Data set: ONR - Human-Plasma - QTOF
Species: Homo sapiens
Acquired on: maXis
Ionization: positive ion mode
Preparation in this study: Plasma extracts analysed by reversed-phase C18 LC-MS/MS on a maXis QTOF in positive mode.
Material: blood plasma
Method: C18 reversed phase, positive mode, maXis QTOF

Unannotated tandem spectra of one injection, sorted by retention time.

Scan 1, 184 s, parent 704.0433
ProductMz Abund
===================
602.018   9.3
644.007   100.0
645.016   19.1

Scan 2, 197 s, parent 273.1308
ProductMz Abund
===================
184.076   14.2
230.139   4.5
273.130   100.0

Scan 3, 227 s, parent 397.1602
ProductMz Abund
===================
115.959   1.4
361.181   9.3
362.187   2.0
397.160   100.0

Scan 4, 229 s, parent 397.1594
ProductMz Abund
===================
115.958   4.5
259.117   3.6
267.073   2.2
361.183   3.7
397.158   100.0

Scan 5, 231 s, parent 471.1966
ProductMz Abund
===================
124.041   0.9
156.076   2.5
198.119   0.7
254.102   1.6
285.127   0.7
311.076   2.3
315.130   0.8
353.089   1.0
435.221   11.5
436.220   1.5
468.254   0.7
471.196   100.0

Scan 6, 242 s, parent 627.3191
ProductMz Abund
===================
477.993   5.6
542.012   9.7
623.025   5.7
624.034   100.0
625.039   11.8
627.321   51.8

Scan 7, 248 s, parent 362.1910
ProductMz Abund
===================
362.189   100.0

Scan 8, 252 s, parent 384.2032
ProductMz Abund
===================
331.216   6.9
381.196   4.9
384.203   100.0

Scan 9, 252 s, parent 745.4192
ProductMz Abund
===================
129.053   2.5
204.084   2.4
407.047   1.5
745.421   100.0

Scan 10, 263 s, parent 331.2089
ProductMz Abund
===================
199.086   2.8
210.092   3.4
212.097   5.0
213.101   2.3
217.081   2.1
227.081   5.7
227.117   13.8
228.119   2.2
240.090   6.6
255.112   50.4
256.115   6.7
268.084   2.6
283.111   2.7
301.116   4.7
329.198   3.7
331.209   100.0

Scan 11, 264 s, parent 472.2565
ProductMz Abund
===================
89.059    2.1
133.085   2.1
135.002   1.1
142.939   1.7
177.112   2.7
469.248   4.5
469.747   3.5
470.244   1.3
472.256   100.0

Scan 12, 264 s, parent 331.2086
ProductMz Abund
===================
173.098   1.6
210.098   3.2
225.076   1.7
226.085   1.8
227.116   6.1
229.081   2.4
240.086   3.2
241.097   5.4
247.088   2.9
255.112   13.0
256.117   2.0
268.092   6.4
269.094   1.8
283.107   2.1
329.193   9.5
331.208   100.0

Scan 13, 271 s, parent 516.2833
ProductMz Abund
===================
89.059    5.2
140.069   4.1
299.140   2.9
333.056   3.3
342.113   2.9
513.277   5.4
513.777   3.4
516.282   100.0

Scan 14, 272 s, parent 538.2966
ProductMz Abund
===================
133.086   0.9
135.003   0.7
149.022   0.8
208.074   0.7
221.137   0.9
277.140   0.7
308.763   0.8
535.776   0.9
536.288   0.8
538.296   100.0

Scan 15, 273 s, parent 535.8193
ProductMz Abund
===================
345.239   42.0
363.250   100.0
400.910   35.7
521.278   36.6

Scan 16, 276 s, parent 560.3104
ProductMz Abund
===================
133.084   3.6
199.021   5.1
387.211   9.0
560.311   100.0

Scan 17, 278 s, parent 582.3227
ProductMz Abund
===================
558.023   4.0
579.299   3.7
582.322   100.0

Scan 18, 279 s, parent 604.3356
ProductMz Abund
===================
133.087   2.0
144.075   1.8
600.801   1.7
601.320   4.6
601.833   1.5
602.321   1.5
604.335   100.0

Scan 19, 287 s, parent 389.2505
ProductMz Abund
===================
130.064   2.0
131.067   1.6
132.044   6.5
137.096   1.9
146.059   2.0
157.074   4.8
158.058   12.7
174.053   2.0
175.085   4.9
185.068   3.7
203.079   3.6
219.075   10.2
284.164   3.4
293.161   2.1
300.161   1.8
311.174   5.9
329.188   2.2
389.251   100.0

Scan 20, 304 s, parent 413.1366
ProductMz Abund
===================
142.937   100.0
144.931   6.9
145.102   6.9
197.132   9.9
198.135   5.7
213.163   14.2
214.167   5.5
253.194   18.2
254.199   6.4

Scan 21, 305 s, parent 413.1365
ProductMz Abund
===================
142.938   100.0
145.099   8.7
187.149   4.4
197.130   10.2
211.146   5.3
213.164   13.9
253.193   17.0
254.198   8.6
271.205   4.4

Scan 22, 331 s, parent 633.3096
ProductMz Abund
===================
162.090   6.3
163.003   5.9
199.020   34.0
271.142   6.9
281.245   100.0
282.249   25.7
299.141   59.0
300.139   20.7
317.114   6.2
399.154   7.8
427.153   11.2
428.158   7.5
457.274   51.5
458.285   8.6
633.317   17.9

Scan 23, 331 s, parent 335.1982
ProductMz Abund
===================
105.069   100.0
106.076   7.2
107.075   5.4
187.142   4.6
230.135   6.7
231.137   15.0
243.134   10.0
335.197   41.5

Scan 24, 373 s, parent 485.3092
ProductMz Abund
===================
483.289   13.8
485.309   100.0

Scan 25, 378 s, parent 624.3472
ProductMz Abund
===================
477.990   5.4
540.006   12.9
558.015   4.3
622.029   100.0

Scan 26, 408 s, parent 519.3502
ProductMz Abund
===================
461.203   12.9
519.351   100.0

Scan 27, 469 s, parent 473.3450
ProductMz Abund
===================
135.120   1.8
140.037   21.5
473.344   100.0

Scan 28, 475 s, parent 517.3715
ProductMz Abund
===================
205.161   3.7
343.221   16.4
355.218   3.0
517.371   100.0

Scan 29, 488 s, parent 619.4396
ProductMz Abund
===================
125.991   4.8
269.936   6.3
289.943   7.2
290.929   4.9
329.957   4.3
331.952   12.2
333.952   4.8
351.959   8.5
353.957   5.5
393.969   22.4
395.968   5.0
413.980   14.5
415.973   13.2
455.988   20.8
457.982   6.5
475.994   24.0
477.989   36.9
478.991   5.3
540.006   100.0
541.010   8.0
558.017   31.7
619.439   40.4

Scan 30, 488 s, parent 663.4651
ProductMz Abund
===================
140.068   5.9
343.224   5.4
660.438   6.3
663.469   100.0

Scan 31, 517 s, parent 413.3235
ProductMz Abund
===================
334.170   4.8
413.323   100.0

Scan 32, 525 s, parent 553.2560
ProductMz Abund
===================
109.099   2.0
198.861   3.1
275.124   2.5
298.358   1.9
325.210   2.3
335.223   2.9
419.181   2.3
420.190   2.1
471.358   2.5
521.332   2.1
550.630   32.3
551.345   2.6
551.634   20.1
553.256   100.0

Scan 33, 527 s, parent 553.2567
ProductMz Abund
===================
283.258   4.9
361.233   14.6
521.318   4.9
550.628   100.0
551.387   5.0
551.635   53.1
553.256   7.8

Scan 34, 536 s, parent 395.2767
ProductMz Abund
===================
116.981   22.4
126.971   13.0
139.999   8.0
141.021   9.2
142.999   13.7
155.016   12.1
158.994   29.8
170.995   18.1
173.010   26.8
174.990   43.9
176.984   13.4
177.006   17.4
184.986   25.0
185.011   22.6
187.007   12.2
187.023   12.2
189.005   39.2
191.000   12.5
195.069   14.7
199.000   10.3
200.992   10.0
201.147   24.1
229.177   19.3
313.168   33.2
315.159   10.9
331.175   8.7
367.194   8.2
395.276   100.0

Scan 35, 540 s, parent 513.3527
ProductMz Abund
===================
93.075    3.8
256.267   6.6
257.266   3.8
268.138   5.2
269.150   5.6
283.259   4.0
371.220   14.6
372.224   4.0
451.348   3.7
495.341   12.1
511.345   3.9
513.353   100.0

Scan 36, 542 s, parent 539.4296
ProductMz Abund
===================
73.047    28.5
95.089    8.8
133.098   8.6
161.130   10.7
163.146   12.3
207.031   17.0
223.063   54.4
224.063   11.1
225.044   38.2
245.226   11.7
266.996   40.7
268.002   12.6
268.996   10.4
279.229   8.8
281.050   25.5
282.277   11.3
285.009   53.7
286.011   21.0
287.005   17.1
299.060   35.5
301.060   9.8
355.070   100.0
356.071   30.6
357.066   23.8
358.067   9.1
371.101   21.1
373.095   10.7
503.411   9.7

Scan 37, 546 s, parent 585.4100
ProductMz Abund
===================
361.232   100.0
362.236   20.7
585.412   8.5

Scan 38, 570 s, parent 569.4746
ProductMz Abund
===================
90.977    44.8
123.042   44.8
242.843   39.2
282.278   55.7
311.301   76.8
312.320   74.2
533.315   41.2
533.469   39.2
535.327   53.1
566.621   100.0
567.394   50.0

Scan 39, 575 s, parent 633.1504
ProductMz Abund
===================
223.064   5.1
224.066   1.8
225.043   1.3
225.060   1.8
227.042   1.0
266.996   1.3
281.050   1.7
283.052   1.6
285.009   1.2
286.012   1.1
287.004   2.4
299.059   2.4
300.056   1.4
301.059   1.8
335.215   1.0
343.015   1.3
355.067   3.5
356.068   5.4
357.067   9.8
358.066   2.5
361.021   2.1
371.103   1.7
372.103   1.1
373.097   1.5
431.088   1.3
631.396   1.0
631.444   1.6
633.149   100.0

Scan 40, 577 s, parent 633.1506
ProductMz Abund
===================
73.047    2.7
150.054   1.4
184.884   1.1
209.026   1.5
223.063   3.3
224.063   3.2
225.061   3.3
226.042   2.9
227.039   1.5
267.998   1.6
268.992   1.3
281.048   1.9
283.049   3.5
285.007   2.7
287.004   2.2
297.083   1.1
300.061   1.3
301.061   3.5
355.069   8.7
356.071   6.2
357.067   9.0
358.065   1.2
361.020   1.7
373.102   2.1
431.087   1.7
631.445   1.1
633.149   100.0

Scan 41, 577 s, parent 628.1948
ProductMz Abund
===================
73.046    10.4
147.063   4.7
149.043   10.7
223.063   46.2
224.065   10.4
225.044   23.6
267.000   18.8
281.051   21.4
285.010   30.2
286.014   5.2
297.082   4.8
299.062   34.6
300.070   9.1
301.059   9.2
341.021   9.4
355.069   100.0
356.070   29.4
357.067   24.4
358.067   4.8
359.031   16.5
361.030   4.9
371.102   24.6
372.101   6.0
429.087   10.1
589.378   5.5
593.419   5.5
625.036   13.2
626.037   4.9

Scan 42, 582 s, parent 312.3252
ProductMz Abund
===================
88.077    6.7
312.325   100.0

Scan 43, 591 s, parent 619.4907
ProductMz Abund
===================
269.938   4.6
289.942   5.1
331.953   10.4
337.234   5.7
339.250   35.7
340.255   6.8
351.960   6.9
353.957   5.6
373.964   4.4
393.971   20.5
413.977   12.2
415.972   13.5
455.987   18.5
457.982   6.0
475.993   20.8
477.990   33.3
540.006   100.0
541.011   8.0
558.016   29.7
617.474   12.3
619.491   43.5

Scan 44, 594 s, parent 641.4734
ProductMz Abund
===================
283.263   7.7
311.294   12.6
325.209   7.0
359.219   6.1
361.233   100.0
362.235   22.1
638.602   4.6
639.408   4.0
639.459   5.7
641.474   35.5

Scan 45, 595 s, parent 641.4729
ProductMz Abund
===================
80.949    5.2
283.266   6.3
311.292   7.6
325.211   11.8
326.215   5.0
359.213   9.8
361.233   100.0
362.233   17.0
363.243   6.2
638.603   6.3
639.438   5.1
641.474   46.9

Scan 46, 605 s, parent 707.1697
ProductMz Abund
===================
73.047    1.4
223.064   2.4
224.065   2.9
225.061   1.8
268.998   1.6
281.049   2.5
282.050   1.3
283.048   1.8
286.010   2.0
287.006   1.8
299.062   3.8
300.061   3.0
301.057   1.7
343.016   2.4
355.067   6.5
356.071   5.5
357.068   8.1
358.066   3.2
359.026   3.3
360.029   2.1
361.026   2.4
371.098   1.8
373.098   2.7
429.090   1.8
430.085   1.3
431.087   1.6
432.087   1.4
707.170   100.0

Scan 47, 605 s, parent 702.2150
ProductMz Abund
===================
73.047    5.9
147.067   6.4
149.043   8.2
223.064   41.0
224.065   9.3
225.044   15.4
266.999   12.3
281.051   20.0
285.010   23.7
286.009   9.4
287.006   6.0
297.083   10.2
299.061   31.3
300.062   10.2
341.019   17.6
342.017   6.1
355.070   100.0
356.071   35.3
357.069   17.7
359.028   28.4
360.026   10.5
361.024   5.7
371.101   23.9
372.104   7.6
373.092   7.4
429.088   22.9
430.089   9.4
445.120   5.6

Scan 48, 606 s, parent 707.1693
ProductMz Abund
===================
223.063   3.3
224.062   1.7
225.059   1.8
266.997   1.3
267.998   1.3
268.994   1.1
281.051   1.6
283.049   1.9
285.010   1.7
286.011   1.7
287.006   1.2
299.064   3.2
300.060   1.9
301.059   3.7
341.018   1.5
343.016   1.6
355.069   5.1
356.069   5.3
357.068   9.3
358.068   3.3
359.027   2.2
360.032   1.5
361.026   3.6
371.102   1.3
372.102   1.7
373.099   1.9
431.086   3.2
707.169   100.0

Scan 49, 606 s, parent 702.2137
ProductMz Abund
===================
73.047    6.4
149.045   9.2
223.063   36.2
224.065   9.9
225.044   17.5
266.999   13.8
281.052   22.8
282.050   6.2
285.010   24.6
297.083   9.7
299.060   31.3
300.060   7.8
301.059   7.2
341.019   19.4
342.019   6.4
343.015   6.4
355.070   100.0
356.070   31.9
357.067   19.2
359.028   27.1
360.029   10.2
361.030   7.4
371.100   16.4
372.104   10.7
373.095   5.8
429.089   24.1
430.089   6.7
445.119   5.7

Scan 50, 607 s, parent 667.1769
ProductMz Abund
===================
147.067   17.9
149.043   33.7
167.053   15.1
184.887   9.8
207.032   14.0
221.084   22.8
222.086   8.7
225.041   33.7
239.094   26.4
266.998   13.0
281.052   10.7
284.814   16.4
285.008   26.7
299.062   22.1
311.293   25.2
324.983   9.3
341.017   88.0
342.016   17.2
343.010   15.3
355.069   36.1
356.070   14.0
357.070   12.4
359.028   100.0
360.030   41.2
361.024   20.3
429.089   26.9
430.087   8.2
665.461   8.8

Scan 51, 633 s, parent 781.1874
ProductMz Abund
===================
149.044   1.8
167.056   1.5
190.903   2.0
223.062   3.3
225.055   1.9
266.997   1.5
281.051   2.9
282.052   1.6
284.815   1.5
297.079   1.7
299.063   3.8
300.066   1.4
301.058   2.5
343.021   2.0
355.069   10.4
356.070   5.1
357.068   6.2
358.072   3.2
359.033   2.3
360.030   1.6
361.027   1.4
371.103   2.0
372.101   2.2
373.094   1.8
429.083   1.4
430.091   1.4
431.086   1.5
781.189   100.0
